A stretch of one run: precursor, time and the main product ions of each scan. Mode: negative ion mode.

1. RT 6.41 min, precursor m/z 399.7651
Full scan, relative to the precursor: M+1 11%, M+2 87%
mass	relative abundance
294.9051	999

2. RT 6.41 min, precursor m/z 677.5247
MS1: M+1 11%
mass	relative abundance
126.9048	999

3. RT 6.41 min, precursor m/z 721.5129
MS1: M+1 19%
mass	relative abundance
126.9049	999
239.9283	302
241.9274	338
289.8455	324
317.8436	830
319.8397	697
466.6713	324
596.0143	373

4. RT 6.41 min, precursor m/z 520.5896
mass	relative abundance
126.9030	838
198.9033	808
200.8982	676
359.7494	691
361.7470	999

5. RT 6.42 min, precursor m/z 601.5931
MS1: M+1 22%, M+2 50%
mass	relative abundance
126.9053	999
207.9227	117

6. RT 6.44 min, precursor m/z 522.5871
mass	relative abundance
126.9059	999
280.8279	882
361.7469	675
396.6751	545
398.6702	869

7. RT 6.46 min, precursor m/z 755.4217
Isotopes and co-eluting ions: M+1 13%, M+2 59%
mass	relative abundance
126.9058	863
220.8769	313
250.7528	242
252.7527	307
380.7280	225
464.8635	254
513.6631	999
515.6573	775
517.6554	225
593.5876	556
594.6006	272
595.5918	851
597.5824	301
674.4980	219

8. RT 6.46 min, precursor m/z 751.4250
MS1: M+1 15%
mass	relative abundance
126.9052	999
250.7541	137
252.7534	140
464.8631	376
511.6652	441
513.6641	554
544.7885	308
546.7740	127
591.5902	205
593.5579	133
593.5869	390
595.5855	202
671.4970	294

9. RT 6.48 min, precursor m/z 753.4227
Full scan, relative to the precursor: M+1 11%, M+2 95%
mass	relative abundance
126.9057	999
250.7514	383
276.7967	515
283.8082	346
296.8196	540
462.8521	308
463.6524	251
472.7525	239
511.6605	534
513.6642	779
515.6595	873
591.5954	320
593.5884	553
595.5830	346
671.5000	691
673.4963	471
753.4228	327

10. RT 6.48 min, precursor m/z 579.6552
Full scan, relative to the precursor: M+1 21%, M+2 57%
mass	relative abundance
116.9283	843
126.9056	955
458.7621	999

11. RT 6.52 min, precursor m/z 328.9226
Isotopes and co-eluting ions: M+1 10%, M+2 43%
mass	relative abundance
172.8447	999

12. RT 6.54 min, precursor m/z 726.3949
mass	relative abundance
126.9052	905
248.7565	149
250.7540	176
252.7518	154
265.8171	143
320.8451	110
334.7363	116
346.7390	165
392.7244	234
394.7253	999
396.7218	385
708.2330	102

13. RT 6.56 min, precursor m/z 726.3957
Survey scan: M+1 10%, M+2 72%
mass	relative abundance
126.9057	999
250.7538	349
252.7515	247
254.7484	178
267.8217	133
286.7417	203
346.7361	133
392.7321	178
394.7251	917
396.7273	438

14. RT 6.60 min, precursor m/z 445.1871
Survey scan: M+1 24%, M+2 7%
mass	relative abundance
126.9041	999
138.9408	879
160.0396	655
278.1808	672

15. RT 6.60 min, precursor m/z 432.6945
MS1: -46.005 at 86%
mass	relative abundance
214.8264	999

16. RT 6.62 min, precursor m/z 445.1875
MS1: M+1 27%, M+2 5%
mass	relative abundance
126.9048	999
151.1115	386

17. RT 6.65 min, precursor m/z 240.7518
mass	relative abundance
240.7507	999

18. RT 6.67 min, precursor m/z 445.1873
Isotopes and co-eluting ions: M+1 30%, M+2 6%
mass	relative abundance
382.1035	999

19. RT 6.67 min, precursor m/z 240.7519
mass	relative abundance
240.7512	999

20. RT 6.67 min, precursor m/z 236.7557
mass	relative abundance
157.8372	999

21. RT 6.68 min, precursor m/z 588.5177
mass	relative abundance
126.9039	999

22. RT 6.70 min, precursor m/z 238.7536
mass	relative abundance
238.7535	999

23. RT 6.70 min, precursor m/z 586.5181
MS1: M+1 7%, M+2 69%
mass	relative abundance
126.9056	999

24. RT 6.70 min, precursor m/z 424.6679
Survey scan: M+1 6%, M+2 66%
mass	relative abundance
126.9053	999

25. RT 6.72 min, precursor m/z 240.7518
mass	relative abundance
126.9060	790
240.7549	999

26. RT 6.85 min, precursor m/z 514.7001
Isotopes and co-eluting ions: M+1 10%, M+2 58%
mass	relative abundance
126.9040	999

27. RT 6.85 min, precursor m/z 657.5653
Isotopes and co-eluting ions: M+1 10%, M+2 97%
mass	relative abundance
126.9048	999
250.7574	162
530.9641	236
544.9105	207

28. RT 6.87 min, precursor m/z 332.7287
mass	relative abundance
126.9075	916
332.7279	999

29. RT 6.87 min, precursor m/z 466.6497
mass	relative abundance
126.9052	999
332.7267	46
387.2729	31

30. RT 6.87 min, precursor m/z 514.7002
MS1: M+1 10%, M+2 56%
mass	relative abundance
126.9057	999
270.9239	289
326.1857	274

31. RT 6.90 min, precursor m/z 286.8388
mass	relative abundance
126.9058	999

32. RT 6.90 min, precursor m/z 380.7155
mass	relative abundance
126.9056	999
184.8269	89
380.7154	76

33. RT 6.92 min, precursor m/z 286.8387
mass	relative abundance
111.9813	999
188.9395	908
258.8442	999

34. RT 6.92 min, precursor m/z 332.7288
mass	relative abundance
126.9050	999
188.9335	739
332.7252	819

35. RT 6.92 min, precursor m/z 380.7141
mass	relative abundance
126.9044	999

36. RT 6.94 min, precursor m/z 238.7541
mass	relative abundance
221.0674	999
238.7536	564

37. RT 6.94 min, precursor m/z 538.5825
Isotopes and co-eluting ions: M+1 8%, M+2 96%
mass	relative abundance
126.9033	999

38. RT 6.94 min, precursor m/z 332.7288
mass	relative abundance
126.9060	999
332.7300	240

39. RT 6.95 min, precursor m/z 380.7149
mass	relative abundance
126.9056	999
380.7177	90

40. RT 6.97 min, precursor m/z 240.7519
mass	relative abundance
240.7451	758
240.7545	999

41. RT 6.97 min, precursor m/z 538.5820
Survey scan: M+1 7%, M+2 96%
mass	relative abundance
126.9056	999
311.1631	166

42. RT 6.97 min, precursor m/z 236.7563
mass	relative abundance
166.8978	999

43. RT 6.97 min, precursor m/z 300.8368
mass	relative abundance
126.9053	999

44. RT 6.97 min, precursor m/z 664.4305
mass	relative abundance
126.9059	999
223.0595	295

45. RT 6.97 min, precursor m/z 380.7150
mass	relative abundance
126.9052	999
380.7154	114

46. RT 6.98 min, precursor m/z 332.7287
mass	relative abundance
126.9059	999

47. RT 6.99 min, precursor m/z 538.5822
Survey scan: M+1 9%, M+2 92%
mass	relative abundance
126.9061	999

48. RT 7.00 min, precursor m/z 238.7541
mass	relative abundance
205.0384	339
221.0618	403
238.7549	999

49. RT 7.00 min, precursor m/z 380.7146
mass	relative abundance
126.9054	999

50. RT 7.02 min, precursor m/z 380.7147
mass	relative abundance
126.9051	999
380.7130	105

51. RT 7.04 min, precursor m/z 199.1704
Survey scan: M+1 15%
mass	relative abundance
199.1685	999

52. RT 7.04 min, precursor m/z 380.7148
mass	relative abundance
126.9054	999
380.7148	134

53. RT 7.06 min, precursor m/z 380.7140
mass	relative abundance
126.9052	999
380.7176	230

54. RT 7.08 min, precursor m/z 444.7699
mass	relative abundance
126.9054	999

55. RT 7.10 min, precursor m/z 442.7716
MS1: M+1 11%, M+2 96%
mass	relative abundance
126.9058	999

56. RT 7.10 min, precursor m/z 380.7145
mass	relative abundance
126.9049	999
380.7167	93

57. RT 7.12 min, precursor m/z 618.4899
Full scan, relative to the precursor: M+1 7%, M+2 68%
mass	relative abundance
126.9056	999

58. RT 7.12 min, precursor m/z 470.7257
mass	relative abundance
126.9060	999
470.7202	317

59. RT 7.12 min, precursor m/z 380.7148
mass	relative abundance
126.9053	999
380.7122	346

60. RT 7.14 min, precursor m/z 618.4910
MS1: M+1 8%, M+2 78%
mass	relative abundance
126.9051	999
224.8057	352
529.5808	438

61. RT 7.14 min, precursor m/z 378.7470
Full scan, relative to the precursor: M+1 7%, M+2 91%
mass	relative abundance
126.9065	999

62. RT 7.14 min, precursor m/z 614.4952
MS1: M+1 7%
mass	relative abundance
126.9049	999

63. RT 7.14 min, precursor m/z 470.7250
mass	relative abundance
126.9055	999
470.7241	296

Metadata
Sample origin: Asparagopsis taxiformis
Acquired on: Bruker timsTOF
Material: gametophyte thalli
Time: Fall
Sampling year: 2022
This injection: site: Bat galim; fractiontype: F'
Project: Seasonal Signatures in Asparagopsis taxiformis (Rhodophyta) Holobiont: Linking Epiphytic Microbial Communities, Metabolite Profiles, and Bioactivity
